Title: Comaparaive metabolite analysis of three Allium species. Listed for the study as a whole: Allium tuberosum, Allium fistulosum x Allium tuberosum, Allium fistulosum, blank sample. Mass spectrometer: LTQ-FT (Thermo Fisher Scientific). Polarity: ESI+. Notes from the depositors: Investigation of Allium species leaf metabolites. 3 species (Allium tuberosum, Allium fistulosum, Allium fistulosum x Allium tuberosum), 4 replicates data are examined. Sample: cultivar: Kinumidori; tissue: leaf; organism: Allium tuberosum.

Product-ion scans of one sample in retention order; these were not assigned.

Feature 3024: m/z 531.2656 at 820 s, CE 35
Peak m/z & height \\
249.089 & 20 \\
266.831 & 85 \\
321.267 & 26 \\
332.902 & 62 \\
351.028 & 39 \\
387.031 & 13 \\
428.843 & 72 \\
447.031 & 33 \\
495.076 & 31 \\
504.993 & 26 \\
512.522 & 33 \\
513.275 & 100 \\
515.586 & 16 \\
521.565 & 15 \\

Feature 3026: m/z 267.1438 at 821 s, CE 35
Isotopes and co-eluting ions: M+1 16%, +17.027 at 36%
Peak m/z & height \\
105.110 & 100 \\
203.174 & 3 \\
211.147 & 3 \\
222.985 & 3 \\
225.080 & 3 \\
226.022 & 7 \\
231.108 & 3 \\
235.014 & 4 \\
239.034 & 4 \\
248.044 & 2 \\
249.090 & 29 \\
251.038 & 38 \\
252.023 & 15 \\

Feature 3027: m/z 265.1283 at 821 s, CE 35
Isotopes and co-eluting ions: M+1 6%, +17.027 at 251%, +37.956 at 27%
Peak m/z & height \\
136.174 & 7 \\
179.081 & 10 \\
191.191 & 7 \\
204.986 & 6 \\
214.108 & 5 \\
219.057 & 14 \\
219.976 & 5 \\
221.089 & 10 \\
235.013 & 23 \\
241.962 & 5 \\
247.131 & 26 \\
249.037 & 100 \\
250.060 & 10 \\
256.079 & 9 \\

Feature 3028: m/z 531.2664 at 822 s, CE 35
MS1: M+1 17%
Peak m/z & height \\
267.152 & 97 \\
327.044 & 18 \\
332.981 & 100 \\
339.045 & 24 \\
350.994 & 42 \\
369.161 & 55 \\
386.831 & 26 \\
397.190 & 22 \\
399.139 & 26 \\
447.174 & 38 \\
495.312 & 19 \\
512.236 & 29 \\
513.109 & 84 \\
514.364 & 22 \\

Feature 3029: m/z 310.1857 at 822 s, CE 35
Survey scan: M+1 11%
Peak m/z & height \\
103.064 & 41 \\
114.065 & 14 \\
177.018 & 8 \\
202.175 & 6 \\
204.092 & 15 \\
244.168 & 22 \\
245.311 & 11 \\
246.081 & 48 \\
247.095 & 9 \\
265.127 & 5 \\
266.042 & 7 \\
267.950 & 34 \\
282.070 & 100 \\
292.262 & 13 \\

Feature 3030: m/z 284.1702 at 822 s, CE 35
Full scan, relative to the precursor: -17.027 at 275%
Peak m/z & height \\
105.003 & 9 \\
116.074 & 10 \\
117.080 & 16 \\
145.132 & 8 \\
152.188 & 9 \\
162.000 & 35 \\
163.134 & 100 \\
195.085 & 43 \\
203.117 & 76 \\
212.180 & 19 \\
224.165 & 71 \\
233.099 & 84 \\
266.249 & 11 \\
275.162 & 53 \\

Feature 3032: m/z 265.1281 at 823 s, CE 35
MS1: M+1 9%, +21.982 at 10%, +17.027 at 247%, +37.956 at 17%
Peak m/z & height \\
136.174 & 7 \\
179.089 & 11 \\
191.184 & 9 \\
214.097 & 7 \\
219.133 & 17 \\
220.144 & 6 \\
220.970 & 8 \\
234.970 & 36 \\
241.947 & 6 \\
247.094 & 30 \\
248.096 & 8 \\
249.045 & 100 \\
250.055 & 10 \\
256.140 & 9 \\

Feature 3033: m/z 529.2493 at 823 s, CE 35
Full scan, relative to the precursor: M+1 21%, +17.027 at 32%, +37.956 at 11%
Peak m/z & height \\
246.824 & 7 \\
264.172 & 12 \\
265.065 & 8 \\
304.844 & 10 \\
319.097 & 10 \\
330.957 & 15 \\
337.057 & 100 \\
349.068 & 16 \\
396.947 & 8 \\
426.860 & 11 \\
439.053 & 6 \\
492.958 & 13 \\
510.800 & 55 \\
519.494 & 7 \\

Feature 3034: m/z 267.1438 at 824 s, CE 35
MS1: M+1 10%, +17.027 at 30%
Peak m/z & height \\
105.104 & 100 \\
207.226 & 6 \\
220.993 & 5 \\
223.262 & 7 \\
226.102 & 9 \\
231.198 & 9 \\
235.244 & 4 \\
239.013 & 6 \\
249.064 & 62 \\
250.102 & 12 \\
251.009 & 79 \\
251.970 & 41 \\
255.248 & 5 \\
258.044 & 5 \\

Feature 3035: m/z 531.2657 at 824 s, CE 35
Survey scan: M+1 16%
Peak m/z & height \\
266.776 & 100 \\
333.027 & 69 \\
339.091 & 28 \\
350.991 & 16 \\
386.996 & 49 \\
398.151 & 21 \\
429.011 & 79 \\
440.970 & 21 \\
447.120 & 80 \\
485.177 & 16 \\
487.059 & 23 \\
494.886 & 33 \\
512.344 & 23 \\
513.026 & 53 \\

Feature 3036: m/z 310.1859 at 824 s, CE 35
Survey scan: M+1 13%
Peak m/z & height \\
203.954 & 13 \\
208.204 & 4 \\
209.171 & 8 \\
210.121 & 3 \\
244.119 & 19 \\
246.021 & 46 \\
247.118 & 11 \\
263.847 & 4 \\
267.974 & 28 \\
268.978 & 4 \\
282.090 & 100 \\
292.187 & 9 \\
293.104 & 6 \\
301.060 & 9 \\

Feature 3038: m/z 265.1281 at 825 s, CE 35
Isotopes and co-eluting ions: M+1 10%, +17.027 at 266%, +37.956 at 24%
Peak m/z & height \\
179.085 & 10 \\
190.985 & 13 \\
205.163 & 4 \\
209.104 & 5 \\
214.222 & 5 \\
219.123 & 8 \\
234.223 & 5 \\
235.139 & 23 \\
242.091 & 5 \\
247.042 & 23 \\
249.060 & 100 \\
250.099 & 14 \\
251.098 & 4 \\
256.184 & 9 \\

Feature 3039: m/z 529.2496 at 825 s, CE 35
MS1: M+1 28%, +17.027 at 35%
Peak m/z & height \\
319.051 & 16 \\
330.931 & 7 \\
337.059 & 100 \\
349.217 & 9 \\
367.242 & 15 \\
396.873 & 15 \\
408.732 & 7 \\
413.370 & 6 \\
426.677 & 8 \\
481.019 & 6 \\
492.938 & 18 \\
500.910 & 12 \\
510.419 & 14 \\
511.174 & 28 \\

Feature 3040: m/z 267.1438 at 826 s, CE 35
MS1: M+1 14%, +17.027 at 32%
Peak m/z & height \\
105.068 & 100 \\
203.166 & 4 \\
207.181 & 5 \\
221.140 & 8 \\
225.203 & 7 \\
226.105 & 5 \\
237.014 & 5 \\
238.882 & 9 \\
248.261 & 8 \\
249.060 & 39 \\
250.036 & 14 \\
250.970 & 82 \\
251.999 & 35 \\
258.252 & 5 \\

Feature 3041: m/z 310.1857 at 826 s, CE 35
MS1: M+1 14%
Peak m/z & height \\
103.143 & 21 \\
177.130 & 5 \\
201.989 & 8 \\
203.930 & 16 \\
209.183 & 5 \\
244.084 & 21 \\
246.013 & 45 \\
247.058 & 7 \\
267.965 & 33 \\
268.902 & 11 \\
282.057 & 100 \\
292.097 & 15 \\
293.145 & 7 \\
300.926 & 14 \\

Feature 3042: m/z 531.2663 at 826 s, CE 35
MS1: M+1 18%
Peak m/z & height \\
264.836 & 24 \\
266.884 & 85 \\
324.779 & 21 \\
332.852 & 57 \\
351.216 & 43 \\
368.422 & 29 \\
369.109 & 25 \\
386.891 & 30 \\
397.472 & 24 \\
428.802 & 34 \\
446.972 & 52 \\
495.189 & 29 \\
512.664 & 100 \\
513.307 & 50 \\

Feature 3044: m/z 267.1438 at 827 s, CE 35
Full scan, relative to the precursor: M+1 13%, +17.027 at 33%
Peak m/z & height \\
105.133 & 100 \\
207.181 & 4 \\
210.923 & 4 \\
221.012 & 5 \\
225.144 & 4 \\
226.115 & 4 \\
231.179 & 4 \\
239.073 & 3 \\
248.999 & 31 \\
250.127 & 13 \\
251.017 & 61 \\
251.969 & 25 \\
253.095 & 4 \\
258.111 & 9 \\

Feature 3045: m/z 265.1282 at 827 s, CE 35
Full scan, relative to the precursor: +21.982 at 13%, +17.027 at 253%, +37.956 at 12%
Peak m/z & height \\
179.084 & 4 \\
191.114 & 6 \\
209.222 & 4 \\
219.070 & 7 \\
221.022 & 7 \\
229.171 & 3 \\
235.085 & 6 \\
237.075 & 3 \\
242.100 & 3 \\
246.980 & 16 \\
248.982 & 100 \\
250.093 & 11 \\
251.047 & 5 \\
256.253 & 4 \\

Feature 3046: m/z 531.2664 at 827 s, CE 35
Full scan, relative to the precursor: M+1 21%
Peak m/z & height \\
264.878 & 13 \\
266.929 & 76 \\
286.243 & 12 \\
319.172 & 16 \\
321.122 & 16 \\
332.257 & 15 \\
332.982 & 24 \\
351.146 & 16 \\
381.325 & 19 \\
399.117 & 30 \\
428.974 & 48 \\
441.152 & 12 \\
495.054 & 42 \\
513.018 & 100 \\

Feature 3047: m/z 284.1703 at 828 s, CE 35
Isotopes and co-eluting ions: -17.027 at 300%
Peak m/z & height \\
105.064 & 11 \\
116.118 & 8 \\
117.004 & 14 \\
145.108 & 8 \\
162.133 & 34 \\
163.136 & 100 \\
194.932 & 33 \\
203.172 & 4 \\
224.037 & 4 \\
233.216 & 4 \\
237.936 & 4 \\
266.225 & 7 \\
266.971 & 5 \\
268.033 & 4 \\

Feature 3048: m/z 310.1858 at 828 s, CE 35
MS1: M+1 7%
Peak m/z & height \\
175.083 & 3 \\
202.060 & 8 \\
204.026 & 14 \\
209.166 & 5 \\
211.050 & 4 \\
244.062 & 21 \\
245.055 & 4 \\
246.073 & 44 \\
247.133 & 9 \\
264.074 & 3 \\
268.048 & 22 \\
269.145 & 3 \\
281.995 & 100 \\
291.988 & 9 \\

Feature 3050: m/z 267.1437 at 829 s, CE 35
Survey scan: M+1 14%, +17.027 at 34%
Peak m/z & height \\
105.128 & 17 \\
191.904 & 2 \\
203.103 & 3 \\
208.034 & 2 \\
220.933 & 3 \\
225.132 & 2 \\
235.256 & 2 \\
240.149 & 2 \\
244.073 & 2 \\
248.988 & 28 \\
250.962 & 100 \\
252.022 & 41 \\
253.007 & 4 \\

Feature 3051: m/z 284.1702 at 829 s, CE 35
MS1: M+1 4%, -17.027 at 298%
Peak m/z & height \\
99.112 & 3 \\
105.136 & 10 \\
117.127 & 15 \\
120.111 & 2 \\
137.054 & 2 \\
145.075 & 7 \\
162.009 & 30 \\
162.996 & 100 \\
194.984 & 28 \\
238.176 & 5 \\
239.264 & 2 \\
266.079 & 4 \\
266.910 & 8 \\
268.138 & 4 \\

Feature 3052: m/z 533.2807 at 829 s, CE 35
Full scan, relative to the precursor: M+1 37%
Peak m/z & height \\
266.251 & 20 \\
266.976 & 100 \\
321.130 & 11 \\
345.386 & 4 \\
371.103 & 7 \\
400.385 & 9 \\
428.765 & 27 \\
443.542 & 4 \\
457.839 & 5 \\
466.785 & 11 \\
474.790 & 10 \\
489.175 & 5 \\
514.809 & 8 \\
524.318 & 5 \\

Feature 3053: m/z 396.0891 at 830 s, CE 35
Peak m/z & height \\
159.990 & 4 \\
177.088 & 25 \\
208.944 & 3 \\
266.968 & 12 \\
306.079 & 100 \\
355.115 & 4 \\

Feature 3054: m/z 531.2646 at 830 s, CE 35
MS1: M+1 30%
Peak m/z & height \\
267.059 & 63 \\
306.971 & 71 \\
321.135 & 47 \\
333.008 & 53 \\
369.145 & 42 \\
398.125 & 47 \\
419.319 & 27 \\
428.820 & 72 \\
483.036 & 46 \\
485.011 & 30 \\
494.970 & 56 \\
512.538 & 71 \\
513.195 & 100 \\
523.883 & 34 \\

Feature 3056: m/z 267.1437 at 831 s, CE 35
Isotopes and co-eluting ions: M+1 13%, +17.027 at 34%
Peak m/z & height \\
105.070 & 8 \\
178.818 & 3 \\
181.095 & 2 \\
203.148 & 5 \\
204.083 & 6 \\
221.031 & 5 \\
223.156 & 3 \\
225.111 & 2 \\
239.068 & 6 \\
240.035 & 9 \\
249.042 & 27 \\
250.994 & 100 \\
252.047 & 45 \\
253.096 & 3 \\

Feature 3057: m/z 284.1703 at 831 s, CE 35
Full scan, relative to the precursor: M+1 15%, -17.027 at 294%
Peak m/z & height \\
105.077 & 8 \\
116.130 & 4 \\
117.142 & 12 \\
120.104 & 2 \\
145.124 & 5 \\
162.103 & 29 \\
163.104 & 100 \\
195.052 & 27 \\
238.022 & 3 \\
266.114 & 5 \\
266.869 & 6 \\
267.989 & 3 \\

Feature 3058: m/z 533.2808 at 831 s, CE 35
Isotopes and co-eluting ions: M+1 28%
Peak m/z & height \\
266.184 & 15 \\
266.962 & 100 \\
321.226 & 9 \\
371.242 & 6 \\
400.191 & 20 \\
401.206 & 5 \\
416.951 & 5 \\
428.197 & 7 \\
428.895 & 39 \\
466.922 & 15 \\
488.426 & 5 \\
500.040 & 14 \\
515.029 & 31 \\
522.666 & 5 \\

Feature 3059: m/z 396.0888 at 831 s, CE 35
Peak m/z & height \\
160.020 & 5 \\
177.072 & 26 \\
209.017 & 3 \\
267.129 & 12 \\
306.092 & 100 \\
355.078 & 4 \\

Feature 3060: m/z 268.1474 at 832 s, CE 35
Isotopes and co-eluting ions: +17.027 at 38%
Peak m/z & height \\
136.157 & 32 \\
178.082 & 13 \\
202.024 & 17 \\
203.935 & 34 \\
212.154 & 35 \\
222.094 & 25 \\
226.957 & 96 \\
240.060 & 100 \\
244.735 & 14 \\
250.090 & 43 \\
251.094 & 31 \\
251.991 & 45 \\
252.986 & 65 \\
258.786 & 25 \\

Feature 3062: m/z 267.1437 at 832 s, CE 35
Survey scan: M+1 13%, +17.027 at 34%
Peak m/z & height \\
105.118 & 93 \\
177.203 & 3 \\
207.200 & 4 \\
209.041 & 4 \\
211.021 & 6 \\
221.039 & 6 \\
226.053 & 6 \\
231.130 & 4 \\
239.136 & 3 \\
249.039 & 34 \\
250.273 & 7 \\
251.070 & 100 \\
251.994 & 36 \\
258.201 & 12 \\

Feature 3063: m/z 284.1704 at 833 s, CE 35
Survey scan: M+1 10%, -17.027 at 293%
Peak m/z & height \\
104.995 & 7 \\
116.070 & 5 \\
117.132 & 12 \\
145.065 & 5 \\
162.097 & 27 \\
163.056 & 100 \\
195.082 & 28 \\
238.191 & 2 \\
253.036 & 3 \\
266.138 & 3 \\
266.862 & 5 \\

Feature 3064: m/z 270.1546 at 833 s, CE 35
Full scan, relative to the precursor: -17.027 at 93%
Peak m/z & height \\
181.971 & 3 \\
189.236 & 3 \\
204.057 & 2 \\
210.150 & 3 \\
213.098 & 2 \\
225.116 & 3 \\
226.086 & 4 \\
227.146 & 3 \\
229.007 & 6 \\
242.072 & 5 \\
251.223 & 9 \\
253.024 & 100 \\
260.866 & 4 \\

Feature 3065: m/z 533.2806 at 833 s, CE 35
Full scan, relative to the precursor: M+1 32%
Peak m/z & height \\
266.793 & 77 \\
321.053 & 19 \\
334.758 & 28 \\
400.431 & 100 \\
401.272 & 53 \\
466.901 & 64 \\
469.144 & 22 \\
472.403 & 22 \\
488.471 & 37 \\
495.776 & 18 \\
515.195 & 62 \\
516.165 & 41 \\
523.763 & 68 \\
525.501 & 45 \\

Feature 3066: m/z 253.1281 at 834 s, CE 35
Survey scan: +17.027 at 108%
Peak m/z & height \\
73.076 & 13 \\
90.963 & 100 \\
120.096 & 31 \\
145.004 & 12 \\
162.997 & 33 \\
199.115 & 13 \\
207.056 & 32 \\
208.109 & 25 \\
211.168 & 12 \\
212.028 & 18 \\
221.130 & 21 \\
235.016 & 62 \\
237.018 & 21 \\
244.056 & 10 \\

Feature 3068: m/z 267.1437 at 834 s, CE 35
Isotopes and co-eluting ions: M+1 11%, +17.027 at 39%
Peak m/z & height \\
105.098 & 100 \\
203.134 & 3 \\
207.075 & 6 \\
210.897 & 4 \\
221.126 & 5 \\
225.980 & 5 \\
231.293 & 3 \\
234.999 & 3 \\
239.032 & 6 \\
249.030 & 34 \\
251.092 & 47 \\
251.982 & 31 \\
255.135 & 6 \\
258.155 & 8 \\

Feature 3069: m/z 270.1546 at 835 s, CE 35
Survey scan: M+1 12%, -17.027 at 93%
Peak m/z & height \\
182.092 & 2 \\
203.966 & 2 \\
225.262 & 5 \\
229.114 & 5 \\
241.985 & 7 \\
251.254 & 3 \\
253.070 & 100 \\
260.996 & 2 \\

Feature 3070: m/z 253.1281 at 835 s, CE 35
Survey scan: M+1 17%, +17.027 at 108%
Peak m/z & height \\
91.002 & 80 \\
120.130 & 82 \\
163.030 & 19 \\
197.234 & 15 \\
199.096 & 16 \\
207.095 & 52 \\
208.228 & 63 \\
211.972 & 26 \\
217.125 & 22 \\
221.109 & 20 \\
235.071 & 100 \\
237.006 & 51 \\
238.055 & 11 \\
244.155 & 72 \\

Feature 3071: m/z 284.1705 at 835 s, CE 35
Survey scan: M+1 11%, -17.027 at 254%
Peak m/z & height \\
99.060 & 3 \\
105.080 & 9 \\
116.090 & 4 \\
145.086 & 5 \\
162.124 & 26 \\
163.062 & 100 \\
195.031 & 26 \\
238.047 & 4 \\
252.911 & 4 \\
266.253 & 6 \\
266.996 & 3 \\
268.058 & 3 \\

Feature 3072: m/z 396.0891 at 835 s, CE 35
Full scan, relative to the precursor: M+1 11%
Peak m/z & height \\
160.057 & 4 \\
177.093 & 25 \\
208.963 & 3 \\
267.048 & 12 \\
306.058 & 100 \\
355.002 & 3 \\

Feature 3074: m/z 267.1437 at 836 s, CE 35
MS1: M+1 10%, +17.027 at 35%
Peak m/z & height \\
87.099 & 11 \\
105.099 & 100 \\
203.092 & 7 \\
206.972 & 6 \\
211.082 & 10 \\
221.002 & 9 \\
223.146 & 6 \\
225.900 & 11 \\
239.029 & 9 \\
248.996 & 67 \\
251.063 & 92 \\
252.023 & 64 \\
253.070 & 11 \\
258.201 & 19 \\

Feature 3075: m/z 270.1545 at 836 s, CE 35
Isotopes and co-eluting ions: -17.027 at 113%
Peak m/z & height \\
182.145 & 6 \\
203.996 & 5 \\
224.246 & 6 \\
225.219 & 4 \\
226.028 & 5 \\
228.103 & 3 \\
229.137 & 9 \\
234.266 & 2 \\
239.278 & 3 \\
242.009 & 10 \\
247.024 & 4 \\
252.205 & 24 \\
252.964 & 100 \\
260.900 & 3 \\

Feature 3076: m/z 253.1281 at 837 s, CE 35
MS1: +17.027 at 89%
Peak m/z & height \\
91.020 & 79 \\
162.997 & 32 \\
197.194 & 14 \\
199.131 & 12 \\
207.061 & 45 \\
208.078 & 35 \\
212.146 & 20 \\
217.085 & 13 \\
221.198 & 30 \\
225.118 & 13 \\
235.056 & 100 \\
237.046 & 60 \\
244.016 & 29 \\
244.777 & 13 \\

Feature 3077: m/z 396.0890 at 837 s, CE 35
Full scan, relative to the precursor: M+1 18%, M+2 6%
Peak m/z & height \\
160.095 & 3 \\
177.027 & 25 \\
209.021 & 4 \\
267.147 & 12 \\
306.068 & 100 \\
337.924 & 2 \\
355.094 & 3 \\

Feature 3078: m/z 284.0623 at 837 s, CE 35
Peak m/z & height \\
99.096 & 2 \\
105.131 & 8 \\
116.116 & 4 \\
117.115 & 13 \\
145.097 & 5 \\
162.028 & 26 \\
163.094 & 100 \\
195.136 & 20 \\
237.965 & 4 \\
265.326 & 2 \\
268.014 & 2 \\

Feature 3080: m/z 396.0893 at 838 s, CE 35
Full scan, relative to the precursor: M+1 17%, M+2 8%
Peak m/z & height \\
160.105 & 3 \\
177.014 & 25 \\
208.985 & 4 \\
266.317 & 2 \\
267.028 & 11 \\
306.173 & 100 \\
355.177 & 3 \\

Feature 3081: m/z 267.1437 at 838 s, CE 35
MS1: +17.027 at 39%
Peak m/z & height \\
105.142 & 13 \\
211.081 & 5 \\
221.120 & 7 \\
235.172 & 5 \\
238.943 & 6 \\
248.314 & 5 \\
249.065 & 51 \\
250.232 & 12 \\
251.042 & 100 \\
251.988 & 80 \\
253.184 & 8 \\
255.304 & 5 \\
257.788 & 10 \\
261.276 & 5 \\

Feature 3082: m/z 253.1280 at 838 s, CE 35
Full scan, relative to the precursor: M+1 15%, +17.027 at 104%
Peak m/z & height \\
90.933 & 49 \\
120.134 & 58 \\
145.007 & 14 \\
163.073 & 27 \\
197.202 & 22 \\
207.062 & 63 \\
208.115 & 48 \\
212.118 & 21 \\
217.226 & 15 \\
221.115 & 26 \\
235.144 & 100 \\
236.153 & 15 \\
236.998 & 56 \\
244.288 & 47 \\

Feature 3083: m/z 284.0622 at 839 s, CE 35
Peak m/z & height \\
99.138 & 2 \\
105.100 & 8 \\
116.100 & 6 \\
117.070 & 15 \\
137.086 & 3 \\
145.083 & 5 \\
162.127 & 31 \\
163.053 & 100 \\
194.983 & 27 \\
238.103 & 4 \\
266.261 & 4 \\
266.959 & 2 \\
268.021 & 3 \\

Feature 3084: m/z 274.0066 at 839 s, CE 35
Peak m/z & height \\
149.165 & 15 \\
156.978 & 13 \\
158.104 & 14 \\
191.893 & 19 \\
210.082 & 34 \\
216.069 & 18 \\
228.084 & 55 \\
230.124 & 39 \\
233.116 & 28 \\
246.138 & 92 \\
250.895 & 55 \\
251.740 & 16 \\
256.220 & 100 \\
257.314 & 23 \\

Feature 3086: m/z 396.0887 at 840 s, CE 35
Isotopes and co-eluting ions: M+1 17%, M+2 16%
Peak m/z & height \\
159.986 & 5 \\
177.028 & 27 \\
209.048 & 4 \\
266.914 & 16 \\
306.043 & 100 \\
338.208 & 2 \\
355.034 & 4 \\

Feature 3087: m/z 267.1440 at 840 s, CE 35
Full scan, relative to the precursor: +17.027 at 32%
Peak m/z & height \\
209.219 & 4 \\
211.153 & 4 \\
221.041 & 9 \\
226.072 & 9 \\
235.150 & 9 \\
236.993 & 4 \\
238.991 & 9 \\
249.025 & 75 \\
250.169 & 20 \\
251.025 & 100 \\
251.958 & 97 \\
255.236 & 15 \\
258.300 & 10 \\
260.987 & 9 \\

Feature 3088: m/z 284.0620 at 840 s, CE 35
Peak m/z & height \\
105.062 & 8 \\
116.095 & 6 \\
117.141 & 13 \\
137.054 & 2 \\
145.014 & 5 \\
162.113 & 28 \\
163.049 & 100 \\
194.969 & 26 \\
238.001 & 3 \\
265.252 & 3 \\
266.159 & 3 \\
266.774 & 4 \\
268.002 & 3 \\

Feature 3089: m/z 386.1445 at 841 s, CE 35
Peak m/z & height \\
138.108 & 100 \\
300.175 & 3 \\
342.140 & 74 \\
350.013 & 12 \\
352.993 & 12 \\
354.927 & 10 \\
367.736 & 12 \\
370.355 & 2 \\
371.086 & 11 \\

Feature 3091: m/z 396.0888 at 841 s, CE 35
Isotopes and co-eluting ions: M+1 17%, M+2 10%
Peak m/z & height \\
160.074 & 4 \\
177.029 & 25 \\
209.053 & 4 \\
267.099 & 14 \\
306.093 & 100 \\
355.120 & 3 \\

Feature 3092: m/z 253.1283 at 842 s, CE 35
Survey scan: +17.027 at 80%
Peak m/z & height \\
91.064 & 97 \\
145.097 & 18 \\
162.993 & 35 \\
182.218 & 30 \\
186.805 & 24 \\
207.128 & 66 \\
208.191 & 57 \\
212.153 & 29 \\
217.124 & 23 \\
221.126 & 35 \\
235.102 & 100 \\
236.178 & 26 \\
236.915 & 92 \\
243.905 & 64 \\

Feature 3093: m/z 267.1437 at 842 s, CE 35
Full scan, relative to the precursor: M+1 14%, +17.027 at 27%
Peak m/z & height \\
105.084 & 23 \\
203.112 & 6 \\
207.165 & 6 \\
211.128 & 6 \\
221.061 & 8 \\
225.227 & 7 \\
238.985 & 13 \\
240.034 & 5 \\
249.061 & 69 \\
249.979 & 12 \\
250.984 & 100 \\
251.953 & 84 \\
258.038 & 9 \\
258.843 & 5 \\

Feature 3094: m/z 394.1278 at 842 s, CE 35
Peak m/z & height \\
162.127 & 3 \\
230.056 & 5 \\
247.242 & 6 \\
248.089 & 10 \\
265.074 & 100 \\
319.176 & 3 \\
376.034 & 2 \\

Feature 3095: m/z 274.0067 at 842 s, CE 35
Peak m/z & height \\
189.207 & 22 \\
210.117 & 18 \\
217.157 & 18 \\
227.259 & 17 \\
229.809 & 30 \\
232.951 & 49 \\
238.258 & 18 \\
246.070 & 51 \\
250.905 & 35 \\
253.231 & 34 \\
255.216 & 43 \\
256.095 & 100 \\
256.908 & 28 \\
264.976 & 49 \\
